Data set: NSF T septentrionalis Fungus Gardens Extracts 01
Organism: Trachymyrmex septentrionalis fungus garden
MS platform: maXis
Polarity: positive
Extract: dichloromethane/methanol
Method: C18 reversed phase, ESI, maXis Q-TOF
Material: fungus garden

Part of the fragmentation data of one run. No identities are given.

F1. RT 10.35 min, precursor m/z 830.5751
strong (>30%): 830.5745
medium (5-30%): 334.1730 352.1749 755.4962 756.4983 770.5448 771.5425
weak (<5%): 292.1574 306.1656 307.1717 339.1412 353.1734 717.4381 757.5092

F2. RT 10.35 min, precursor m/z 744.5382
strong (>30%): 744.5381
medium (5-30%): 207.1041 251.0907 269.1087 308.1541 309.1484 401.2720 633.4355 666.5237 682.4971 684.5362 685.5164 741.4991 742.5131

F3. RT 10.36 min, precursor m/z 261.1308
strong (>30%): 261.1293
medium (5-30%): 176.8562 185.0932 201.1034 201.1415 216.1086

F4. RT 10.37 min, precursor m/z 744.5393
strong (>30%): 744.5353
medium (5-30%): 244.1312 251.0945 269.1006 290.1319 308.1464 309.1553 323.2223 632.4245 684.5128 685.5211 688.5095 741.5067 742.5095

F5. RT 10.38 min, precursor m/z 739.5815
strong (>30%): 308.1500
medium (5-30%): 216.1350 244.1324 251.0913 262.1504 280.1601 281.1595 288.1194 290.1391 291.1444 306.1367 307.1423 309.1501 720.5347

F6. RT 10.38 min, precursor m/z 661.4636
strong (>30%): 661.4636
medium (5-30%): 227.0675 249.1838 262.1395 275.2610 297.2049 359.1935 366.3733 401.3316 495.2784 503.4599 549.3647 658.4613 659.6126

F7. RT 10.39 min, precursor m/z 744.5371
strong (>30%): 744.5380
medium (5-30%): 308.1483 572.3929 632.4319 684.5135 685.5223 742.5181
weak (<5%): 253.1113 291.1502 554.3964 573.4031 603.5439 686.5335 741.4821

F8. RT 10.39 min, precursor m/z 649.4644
strong (>30%): 535.3231 647.4445 649.4597
medium (5-30%): 211.0643 213.0720 237.1101 423.1928 474.2921 475.2944 476.3025 477.3154 587.4307 588.4236 589.4464

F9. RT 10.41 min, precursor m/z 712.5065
strong (>30%): 363.1707 523.4741 524.4819
medium (5-30%): 287.1139 307.1138 364.1755 419.2359 420.2394 498.3732 525.4753 579.3743 587.6102 649.4791 691.4631

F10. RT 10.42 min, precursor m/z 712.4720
strong (>30%): 363.1705 523.4733 524.4742
medium (5-30%): 194.1626 207.2135 237.0881 241.1962 307.1043 364.1740 364.2517 419.2371 459.4489 525.4849 537.4974

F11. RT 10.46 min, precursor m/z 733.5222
strong (>30%): 173.1322 219.1720 288.1218 306.1328 317.1841 318.1676 327.2290 345.1848 527.3602 579.3564 608.4158 730.5294 731.5212 733.5269

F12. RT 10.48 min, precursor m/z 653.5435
strong (>30%): 192.1389 264.1234 280.1166
medium (5-30%): 190.1277 216.1069 218.1170 220.0961 252.1230 262.1088 263.1085 265.1262 282.1306 544.3668 545.3702

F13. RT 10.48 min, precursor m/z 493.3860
strong (>30%): 269.1325 381.2592 382.2597 493.3793
medium (5-30%): 183.0295 219.9127 273.1773 301.2896 382.1157 383.2637 391.9771 411.7938 454.4355
weak (<5%): 381.1976

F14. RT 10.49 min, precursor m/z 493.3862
strong (>30%): 381.2646 493.3885
medium (5-30%): 269.1382 319.7917 351.2580 366.2319 382.2634 398.7861 408.3670 449.1813
weak (<5%): 288.2425 354.3275 463.2991 490.2878

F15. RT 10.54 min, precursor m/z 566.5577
strong (>30%): 282.2780 310.3089
medium (5-30%): 204.1436 240.1603 257.2462 283.2828 299.3065 311.3113 312.3108 327.3388 375.3240
weak (<5%): 265.2487 281.2973 355.3382

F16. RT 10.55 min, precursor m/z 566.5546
strong (>30%): 310.3092
medium (5-30%): 212.2009 240.1618 282.2787 299.3140 309.3309 311.3131 334.0238 564.5688
weak (<5%): 237.0755 301.1955 327.3359 365.1062 451.3049

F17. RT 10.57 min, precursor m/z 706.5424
strong (>30%): 551.5007 552.5048 565.3412 691.4756
medium (5-30%): 223.0735 240.1071 299.0648 301.0507 361.0337 453.2113 550.4123 579.3623 651.4490 703.6974

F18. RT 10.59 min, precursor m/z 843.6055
strong (>30%): 761.6133 783.5813 843.6108
medium (5-30%): 201.1829 219.2010 225.0748 288.1251 321.0996 346.1867 347.1561 378.1723 380.2438 436.2893 784.5882

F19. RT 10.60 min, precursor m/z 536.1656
strong (>30%): 281.0503 282.2793 299.0620
medium (5-30%): 223.0640 239.0904 283.0456 300.0645 301.0592 326.9656 341.0138 344.9770 359.0308 415.0349 416.0361

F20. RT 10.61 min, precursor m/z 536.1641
strong (>30%): 281.0504 299.0597 300.0632 344.9753
medium (5-30%): 281.3016 282.0509 282.2776 282.3054 299.3125 301.0554 326.9672 341.0144 345.9764 415.0417

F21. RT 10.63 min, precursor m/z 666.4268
strong (>30%): 439.2044 495.2684 496.2643 551.3312 552.3300 607.3853
medium (5-30%): 220.2039 282.2763 293.2087 383.1505 407.0997 440.2036 469.8194 663.4993

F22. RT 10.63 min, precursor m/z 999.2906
strong (>30%): 299.0622 355.0694 356.0727 371.1038 430.0890
medium (5-30%): 268.9778 301.0800 303.0302 343.0167 358.0644 373.0823 415.0341 429.0887 448.0954

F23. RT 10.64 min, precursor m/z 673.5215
strong (>30%): 177.0893 265.1745 337.2304
medium (5-30%): 193.1196 193.1652 200.1665 218.0821 281.0989 402.3742 415.0279 426.3257 575.5065 670.7069 671.5274

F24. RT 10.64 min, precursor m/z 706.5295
strong (>30%): 551.5095 594.3917 691.4838 706.5269
medium (5-30%): 193.1333 195.0087 247.2427 327.0793 355.0582 436.2713 552.5180 565.3582 692.4849 693.4760

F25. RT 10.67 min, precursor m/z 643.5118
strong (>30%): 177.0874 193.1178 337.2379 497.3794
medium (5-30%): 189.1603 338.2243 362.3521 371.1025 464.9878 475.4044 498.3996 513.2626 545.3856 625.5342

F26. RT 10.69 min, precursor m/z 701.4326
strong (>30%): 701.4262
medium (5-30%): 299.0604 355.0767 568.3203
weak (<5%): 251.2011 265.1941 281.2168 300.0638 356.0654 381.3148 422.6874 429.0771 524.4754 643.4733

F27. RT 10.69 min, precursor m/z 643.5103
strong (>30%): 177.0900 193.1185 337.2330 497.3773
medium (5-30%): 179.1004 191.1096 289.0889 338.2553 343.0680 401.1224 446.4139 498.4003 640.9114 641.7096

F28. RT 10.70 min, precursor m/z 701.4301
strong (>30%): 701.4290
medium (5-30%): 251.1095 300.2964 301.2151 429.0897 513.2836 625.3765 643.4383 699.4563 699.6683
weak (<5%): 272.1929 282.0587 359.0205 475.1246

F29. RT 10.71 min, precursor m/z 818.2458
strong (>30%): 534.9672 552.9728
medium (5-30%): 201.1090 211.1420 240.0986 341.0247 356.0774 535.9900 536.9721 553.9854 576.4043 625.0345 713.1745 815.4905

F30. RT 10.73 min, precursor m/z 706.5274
strong (>30%): 474.3162 530.3792 531.3730 551.4999 586.4471 691.4849 706.5273
medium (5-30%): 361.0352 475.3091 482.2657 552.5090 563.5049 579.3565 692.4897

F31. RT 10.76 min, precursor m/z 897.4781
strong (>30%): 563.2267 564.2334 619.2900 620.2863 675.3512
medium (5-30%): 204.1309 415.1811 445.9107 471.2345 525.8769 676.3611 677.3638 712.2699 731.4269

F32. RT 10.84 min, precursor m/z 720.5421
strong (>30%): 608.4185 720.5436
medium (5-30%): 195.0012 422.2599 427.1413 441.2352 453.2884 460.2767 496.2966 552.3335 567.3279 609.4161 627.6047 705.4908

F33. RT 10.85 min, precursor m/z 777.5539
strong (>30%): 341.0182 775.5501 777.5471
medium (5-30%): 197.0194 199.1528 239.0956 267.0868 268.9707 286.0994 299.0551 344.9902 355.0613 358.0805 717.5427

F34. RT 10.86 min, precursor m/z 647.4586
strong (>30%): 647.4529
medium (5-30%): 291.1111 295.2645 347.1854 348.1751 368.2985 403.2339 441.2938 442.3040 591.3931 592.4003
weak (<5%): 273.1107 292.2129 449.0827

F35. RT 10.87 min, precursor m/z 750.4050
strong (>30%): 709.3784 710.3815 711.3792
medium (5-30%): 712.3811

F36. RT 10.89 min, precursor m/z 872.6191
strong (>30%): 872.6231
medium (5-30%): 273.1590 380.1771 417.3122 521.3260 638.9807 649.5299 697.4364 701.4814 740.9924 759.5165 812.5914 829.0023 870.5886

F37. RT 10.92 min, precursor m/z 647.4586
strong (>30%): 647.4599
medium (5-30%): 347.1773 441.2941
weak (<5%): 189.1628 235.0492 291.1135 385.2246 403.2380 423.2093 442.2966 479.2687 587.5423 591.3928 592.3985

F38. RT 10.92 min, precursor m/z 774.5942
strong (>30%): 511.3535
medium (5-30%): 219.1808 285.0957 344.9896 355.0629 356.0707 359.0283 455.2914 456.3023 489.0591 512.3600 513.3698 555.4282 704.3882

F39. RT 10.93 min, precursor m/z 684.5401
strong (>30%): 221.0458 239.0536
medium (5-30%): 193.0490 222.0511 241.0701 253.1076 257.0623 295.1132 300.2961 325.0777 355.0604 445.2749 476.3532 681.4324

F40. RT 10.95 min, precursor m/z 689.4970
strong (>30%): 686.4330 689.4918
medium (5-30%): 231.0946 239.0561 240.0599 384.3218 385.3315 397.1991 565.3676 577.3682 578.4023 634.4315 653.2308 687.1196

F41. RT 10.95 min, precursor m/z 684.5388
strong (>30%): 239.0539
medium (5-30%): 182.0529 219.1034 221.0396 222.0506 240.0601 257.0748 258.0647 295.1140 381.1502 425.2342 426.9759 495.2614 682.4162

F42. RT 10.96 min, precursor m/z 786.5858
strong (>30%): 784.5696 786.5886
medium (5-30%): 239.0516 245.2223 247.1519 299.2614 348.1089 361.2844 363.2195 466.2991 546.9619 622.3975 646.8740 674.4645

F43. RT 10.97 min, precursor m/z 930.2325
strong (>30%): 223.0632 299.0678 355.0708 356.0717 357.0667 359.0242 371.0992 373.0995 431.0851 930.2216
medium (5-30%): 358.0644 361.0280 429.0844 430.0853

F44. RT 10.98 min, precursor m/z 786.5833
strong (>30%): 786.5825
medium (5-30%): 181.0861 231.2110 265.0721 275.2042 402.3275 417.1848 614.4704 674.4585 724.2106 784.1024 784.5705
weak (<5%): 351.2416 371.0952

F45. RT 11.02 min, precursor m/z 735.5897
strong (>30%): 391.2626 392.2650 409.2696 497.2823 521.3966
medium (5-30%): 233.1330 410.2720 498.2911 522.3989 623.4623 651.5345 652.5326 733.4604 735.5889

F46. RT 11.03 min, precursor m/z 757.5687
strong (>30%): 757.5676
medium (5-30%): 196.1665 217.0304 219.1469 422.4215 429.2780 438.0578 446.2087 475.0068 515.3735 645.4457 713.3892 755.4368 755.5213

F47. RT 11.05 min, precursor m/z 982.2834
strong (>30%): 225.0425 299.0635 359.0328 373.0821 415.0322
medium (5-30%): 222.0941 239.0909 240.0894 313.1116 355.0702 357.0588 358.0689 429.0852 551.0374

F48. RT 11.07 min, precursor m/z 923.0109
strong (>30%): 355.0706 429.0907 923.0174
medium (5-30%): 225.0461 246.2331 341.0148 356.0699 359.0323 360.0272 371.0976 373.0753 503.1175 756.3853 854.9904

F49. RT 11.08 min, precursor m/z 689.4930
strong (>30%): 577.3701 689.4952
medium (5-30%): 195.0658 241.0712 465.2445 578.3607 579.3829 631.4722 686.4328 687.4387
weak (<5%): 384.3214 385.3320 447.2283 633.4108

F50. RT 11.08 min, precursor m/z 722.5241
strong (>30%): 579.3546 705.5048 706.4996
medium (5-30%): 251.2297 291.2744 292.9600 453.2164 454.2170 580.3644 596.8923 605.5125 607.0068 707.5199 720.7376

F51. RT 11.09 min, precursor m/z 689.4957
strong (>30%): 577.3686 689.5002
medium (5-30%): 208.0297 241.0786 260.2514 385.3369 403.2471 465.2465 521.3141 575.4935 578.3769 579.3792 685.6981 686.4431

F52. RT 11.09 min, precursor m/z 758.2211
strong (>30%): 223.0604 225.0432 239.0944 281.0474 299.0625 300.0619 341.0168 355.0698 356.0805 359.0272 415.0325
medium (5-30%): 221.0818 400.9864 475.0044

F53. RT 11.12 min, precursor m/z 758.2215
strong (>30%): 281.0537 299.0624 355.0680 359.0290 415.0359
medium (5-30%): 225.0452 239.0965 300.0615 341.0160 360.0279 361.0253 416.0364 417.0331 429.0934

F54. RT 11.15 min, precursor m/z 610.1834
strong (>30%): 221.0842 239.0945 285.0100 299.0615 355.0699 356.0701
medium (5-30%): 266.9994 286.0078 303.0211 344.9764 357.0691 400.9843 415.0347 418.9942

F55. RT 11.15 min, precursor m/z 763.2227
strong (>30%): 225.0445 239.0955 241.0944 281.0499 299.0627 300.0624 301.0624 355.0668 359.0279 360.0280 361.0286 415.0342 416.0346 417.0359

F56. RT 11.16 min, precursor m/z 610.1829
strong (>30%): 239.0943 285.0085 299.0622 355.0694 356.0684
medium (5-30%): 221.0878 266.9999 281.0515 344.9752 357.0673 373.0810 400.9847 415.0356 418.9920

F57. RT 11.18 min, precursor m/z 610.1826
strong (>30%): 239.0950 285.0092 299.0602 355.0693 356.0708
medium (5-30%): 221.0842 225.0432 240.0950 266.9968 281.0492 357.0671 400.9814 415.0357 418.9926

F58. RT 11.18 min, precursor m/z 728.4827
strong (>30%): 728.4888
medium (5-30%): 176.9862 297.2851 323.3092 421.3187 431.2915 433.2963 495.4326 552.5067 573.4747 611.0281 617.4584 672.4637 726.5187

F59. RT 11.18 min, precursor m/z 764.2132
strong (>30%): 226.0433 239.0956 283.0484 299.0636 300.0644 301.0594 302.0621 341.0109 355.0680 357.0647 360.0274 361.0226 417.0381 431.0977

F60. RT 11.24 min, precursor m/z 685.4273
strong (>30%): 229.0454 239.2369 387.1759 389.2483 429.2804 546.3886 559.4280 604.9808 627.4804 629.4220 655.5177 667.1046 682.6014 683.5888

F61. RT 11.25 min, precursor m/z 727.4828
strong (>30%): 727.4813
medium (5-30%): 199.1482 263.2328 299.2574 580.3528 685.4271 706.4876 707.5263
weak (<5%): 184.0464 243.1339 326.2695 579.3629 708.4985 725.5295

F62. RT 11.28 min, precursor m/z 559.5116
strong (>30%): 280.2639 559.5089
medium (5-30%): 246.2073 291.2284 300.0694 308.2924 334.0066 355.0676 391.2893 459.3649 489.3377 501.3965 515.3211 556.3628

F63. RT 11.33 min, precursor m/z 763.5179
strong (>30%): 495.2589 664.3208 665.3235 705.4996 761.0503
medium (5-30%): 197.1200 299.0739 552.3698 580.3650 607.4095 666.3067 706.5008 760.5504 761.5554

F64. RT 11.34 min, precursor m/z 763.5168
strong (>30%): 579.3578 664.3224 666.3088
medium (5-30%): 462.4053 495.2575 551.3225 607.3881 608.2542 648.2652 664.4444 667.3216 696.3109 697.3032 761.3259

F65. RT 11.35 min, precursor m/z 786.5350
strong (>30%): 495.2634 551.3284 607.3856 608.3933 609.4017
medium (5-30%): 429.2891 496.2680 552.3296 552.4349 553.3326 663.4483 727.4948 782.5407 783.0242

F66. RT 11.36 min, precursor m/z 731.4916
strong (>30%): 551.3315 647.4175 648.4218 686.4333 687.4482 688.4451 692.4114 722.3900 728.4847
medium (5-30%): 495.2659 608.3986 662.4536 692.9058 720.3726

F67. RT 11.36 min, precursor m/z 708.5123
strong (>30%): 495.2662 551.3273 552.3306 607.3902 647.4217 663.4545 687.4522
medium (5-30%): 257.0297 473.8047 496.2783 523.4775 580.3771 608.3947 664.4625

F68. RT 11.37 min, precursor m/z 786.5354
strong (>30%): 495.2677 551.3298 607.3896 608.3959 663.4492
medium (5-30%): 496.2713 552.3300 609.3962 664.3101 664.4611 665.4686 698.3169 760.5620 784.1296

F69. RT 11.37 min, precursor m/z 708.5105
strong (>30%): 495.2670 551.3281 552.3315 607.3911 608.3951
medium (5-30%): 496.2704 579.3661 608.2700 609.3994 648.4179 663.4560 664.4479 687.4565 705.4871

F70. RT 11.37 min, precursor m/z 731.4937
strong (>30%): 647.4233 686.4362 687.4423
medium (5-30%): 551.3308 608.3950 648.4233 662.4464 663.4517 664.3397 688.4427 704.3645 720.3853 722.3694 728.4949

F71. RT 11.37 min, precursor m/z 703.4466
strong (>30%): 685.4341 686.4397
medium (5-30%): 495.2655 579.3599 688.4579 701.4026
weak (<5%): 326.9662 607.3783 663.4297

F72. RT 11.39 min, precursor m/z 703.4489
strong (>30%): 685.4370 686.4391
medium (5-30%): 453.2157 551.3308 579.3610 687.4561 701.3990
weak (<5%): 359.0346 359.1816 371.0973 559.5402

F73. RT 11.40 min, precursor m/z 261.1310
strong (>30%): 204.1378 206.1129 241.1740 249.1623

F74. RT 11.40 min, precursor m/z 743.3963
strong (>30%): 685.4401 686.4401
medium (5-30%): 551.3251 607.3941 687.4442 687.4683
weak (<5%): 269.1062

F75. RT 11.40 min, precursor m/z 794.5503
strong (>30%): 551.3259 607.3921 608.4086
medium (5-30%): 495.2722 496.2664 548.9625 552.3226 577.5421 609.4122 610.3888 663.4467 664.4509 756.3586 775.3728

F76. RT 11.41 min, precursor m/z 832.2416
strong (>30%): 239.0958 299.0630 355.0707 359.0269
medium (5-30%): 221.0869 281.0518 285.0057 300.0740 341.0217 356.0717 357.0658 373.0776 415.0370 429.0896

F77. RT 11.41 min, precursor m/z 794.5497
strong (>30%): 551.3242 552.3323 607.3887 663.4544
medium (5-30%): 205.1556 313.0222 341.2216 439.1912 495.2724 553.3386 608.3920 609.3990 664.4474 791.5290

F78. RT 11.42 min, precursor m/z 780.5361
strong (>30%): 495.2673 551.3265 552.3331 553.3419 607.3984 608.3973 663.4453
medium (5-30%): 357.0679 359.0314 491.4392 508.9571 662.3118 663.5125 664.4833

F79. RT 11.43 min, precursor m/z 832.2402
strong (>30%): 299.0619 355.0704 356.0690
medium (5-30%): 221.0844 225.0466 239.0967 281.0515 285.0089 300.0621 341.0172 357.0692 359.0271 415.0374 429.0914

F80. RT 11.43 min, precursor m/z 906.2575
strong (>30%): 221.0842 239.0927 299.0612 355.0688 356.0677 415.0287 429.0876
medium (5-30%): 225.0440 283.0484 300.0605 359.0434 430.0983 431.0879 489.0513

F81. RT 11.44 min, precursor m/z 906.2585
strong (>30%): 239.0908 299.0562 355.0667 359.0297 429.0876 430.0889
medium (5-30%): 221.0881 285.0074 296.1004 357.0657 358.0706 360.0406 415.0326 431.0937

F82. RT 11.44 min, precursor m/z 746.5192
strong (>30%): 685.4404 686.4372
medium (5-30%): 194.9977 405.3007 495.2708 551.3325 552.3345 663.4581 664.4524 679.4897 687.4418 742.5054 743.5104 744.1181

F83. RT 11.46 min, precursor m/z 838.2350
strong (>30%): 239.0956 241.0900 299.0569 301.0620 355.0693 357.0677 359.0287 417.0388
medium (5-30%): 240.0984 300.0617 302.0623 343.0107 358.0728 361.0277

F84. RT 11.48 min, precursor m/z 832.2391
strong (>30%): 239.0938 299.0614 355.0699 356.0712
medium (5-30%): 221.0833 225.0443 281.0504 285.0094 300.0591 357.0648 359.0266 415.0364 416.0375 429.0888

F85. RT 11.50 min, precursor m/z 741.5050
strong (>30%): 741.5070
medium (5-30%): 192.0764 285.0939 372.2035 426.0788 575.0334 591.2366 594.3722 608.4088 633.3093 685.4291 737.7127 739.4326 739.5220

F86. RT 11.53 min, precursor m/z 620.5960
strong (>30%): 364.3548
medium (5-30%): 203.0998 282.2705 289.2189 293.2055 365.3663 371.2361 406.3305 515.3116 538.3817 560.5341 617.6595 618.4616 618.5871

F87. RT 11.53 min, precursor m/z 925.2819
strong (>30%): 299.0573 355.0692 922.0073
medium (5-30%): 223.0684 227.0232 261.1658 341.0205 356.0663 359.0337 371.0972 372.1049 429.0819 445.1056 922.9975

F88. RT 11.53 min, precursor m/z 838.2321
strong (>30%): 299.0616 300.0622 355.0657 356.0714 357.0672
medium (5-30%): 239.1010 281.0598 282.0452 301.0526 301.0802 303.0557 342.0161 358.0691 417.0326

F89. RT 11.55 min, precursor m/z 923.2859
strong (>30%): 299.0620 355.0659 356.0770 357.0664
medium (5-30%): 225.0431 300.0634 341.0115 357.2260 359.0336 372.0991 429.0851 504.1172 668.9742 789.9873

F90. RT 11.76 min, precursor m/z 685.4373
strong (>30%): 359.0270 685.4326
medium (5-30%): 226.0441 240.0954 248.0103 285.0173 287.0054 302.0623 349.2707 355.0733 361.0271 415.0581 418.9927 545.3750

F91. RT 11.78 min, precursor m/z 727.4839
strong (>30%): 727.4909
medium (5-30%): 251.0472 296.1514 486.8074 487.3262 541.5490 573.4728 577.4358 623.1694 685.4345 686.4258 706.1609 709.4673 725.5035
